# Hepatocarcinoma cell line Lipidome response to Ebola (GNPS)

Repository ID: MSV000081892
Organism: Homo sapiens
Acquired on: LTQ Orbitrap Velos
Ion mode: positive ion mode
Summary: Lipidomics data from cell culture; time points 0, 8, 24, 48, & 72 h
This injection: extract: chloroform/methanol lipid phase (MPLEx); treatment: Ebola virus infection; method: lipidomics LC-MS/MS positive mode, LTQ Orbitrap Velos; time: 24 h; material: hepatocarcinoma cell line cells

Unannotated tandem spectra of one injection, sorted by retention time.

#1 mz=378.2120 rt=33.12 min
[
97.1178		17
99.0957		18
113.1372		6
115.1144		12
123.1110		10
139.0316		6
155.0395		8
157.1013		8
209.0682		7
248.1790		10
260.2630		6
261.1485		10
262.3191		12
276.1523		7
292.7779		20
301.1480		6
318.0575		27
319.0674		8
320.2095		20
321.1553		8
322.2152		7
334.3312		6
336.9791		7
342.1709		14
343.2761		13
359.2826		8
360.2589		100
361.2219		53
]

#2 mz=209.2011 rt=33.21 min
[
149.0351		100
151.1588		2
167.0655		55
167.9618		3
182.1470		6
191.0893		95
]

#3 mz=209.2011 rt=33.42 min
[
148.9915		100
163.2131		1
167.0052		55
168.1438		1
181.2298		2
182.1740		7
191.0292		99
]

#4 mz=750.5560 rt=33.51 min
[
451.1799		8
493.4047		9
522.7982		8
562.3813		8
618.4119		9
620.5251		21
635.2515		9
638.1870		9
649.4132		8
662.3962		7
663.4341		10
664.6460		10
665.4909		36
669.4014		11
676.6409		17
687.2473		10
689.6618		18
690.4709		50
691.4316		13
692.3754		32
706.3599		12
707.4456		7
713.9505		8
714.6524		14
715.5422		20
731.7315		18
732.6200		100
733.7191		19
]

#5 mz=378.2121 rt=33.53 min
[
97.1155		14
99.0838		19
101.1017		12
109.1237		8
111.1512		9
112.1051		5
113.0894		10
115.1446		17
123.0486		7
142.1594		5
157.0588		11
248.1785		15
261.0634		9
262.2003		5
293.1555		13
296.0495		5
304.2745		5
316.9304		11
318.2062		39
319.2863		13
320.1782		11
322.2914		6
334.2585		10
336.3157		6
342.3105		11
343.2277		19
360.2251		100
361.2124		45
]

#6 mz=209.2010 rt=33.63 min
[
149.0399		100
153.1716		2
167.0249		56
168.0982		2
182.2125		7
191.0325		94
]

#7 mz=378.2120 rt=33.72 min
[
95.1269		6
97.0638		8
98.9759		7
99.0441		8
113.0591		9
151.0379		8
165.8511		6
235.0650		24
236.0677		38
247.9911		9
253.0773		9
261.0435		36
262.0473		81
279.0543		57
280.0578		100
297.0682		10
298.0695		12
318.2075		8
336.2900		8
360.1154		9
360.1832		7
360.2545		12
]

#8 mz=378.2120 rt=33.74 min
[
97.1171		14
99.1130		16
101.1339		14
109.1315		9
113.0576		24
123.1471		25
137.1244		7
141.0903		8
157.1499		17
231.1227		7
248.0904		21
262.0874		14
274.2932		9
290.2873		14
293.1539		13
306.1562		7
318.0619		45
319.0897		22
320.2343		11
321.1617		14
322.2135		14
335.1224		10
336.1851		9
342.3763		15
343.1655		30
346.3677		7
360.2842		100
361.2018		68
]

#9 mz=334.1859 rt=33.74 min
[
97.0646		72
99.0440		100
104.9915		59
105.9445		39
109.0645		53
115.0754		51
119.0864		74
131.0692		57
142.1685		44
169.0870		91
215.1281		88
274.1807		66
277.3084		39
316.1549		50
316.1909		74
316.2490		44
]

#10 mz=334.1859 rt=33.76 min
[
99.1113		16
128.9258		16
137.1802		11
139.1388		11
149.1512		8
155.1948		10
157.0996		10
169.2056		11
171.0948		5
179.1529		6
187.1668		8
204.1682		5
213.1005		6
215.2683		8
234.9635		11
247.0800		8
248.1192		6
250.1123		5
257.2164		5
271.2849		7
274.0438		14
275.0309		7
276.0862		14
283.3507		5
292.3166		10
299.1670		11
316.2422		100
317.2274		76
]

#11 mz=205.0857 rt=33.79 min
[
147.0032		35
159.1171		11
163.0770		11
163.1116		28
163.9686		16
174.2123		13
177.1274		16
187.1124		20
205.0865		100
]

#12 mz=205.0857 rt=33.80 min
[
145.0559		6
147.0189		3
148.9733		100
161.1745		3
163.0715		4
164.0789		18
177.1882		5
187.1921		13
]

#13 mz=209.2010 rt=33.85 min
[
99.9743		2
149.0339		100
151.1895		1
153.1565		1
167.0319		50
167.9852		1
191.0746		87
]

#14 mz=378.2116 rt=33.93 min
[
97.0399		16
111.0518		10
113.0579		15
123.0628		13
131.1034		8
141.1255		6
157.1255		6
164.0519		6
171.0679		8
201.1351		6
231.1240		7
248.1873		10
261.1973		9
262.1404		9
280.0999		11
290.2826		13
293.1035		18
318.2007		24
319.1673		6
320.2299		11
321.1037		10
322.1232		7
342.3934		7
343.2451		17
350.3104		6
359.4293		13
360.2612		100
361.1493		39
]

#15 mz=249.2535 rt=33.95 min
[
118.1391		29
132.1412		100
135.1803		1
189.1006		5
191.1960		3
193.1335		2
203.1836		3
204.2270		1
205.0856		2
207.1072		3
221.1230		5
231.1761		15
232.2875		1
]

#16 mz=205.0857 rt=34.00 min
[
92.9094		14
109.0700		12
147.0035		39
159.1171		28
163.0753		24
163.1119		27
163.9690		43
177.1283		18
187.1112		18
205.0867		100
]
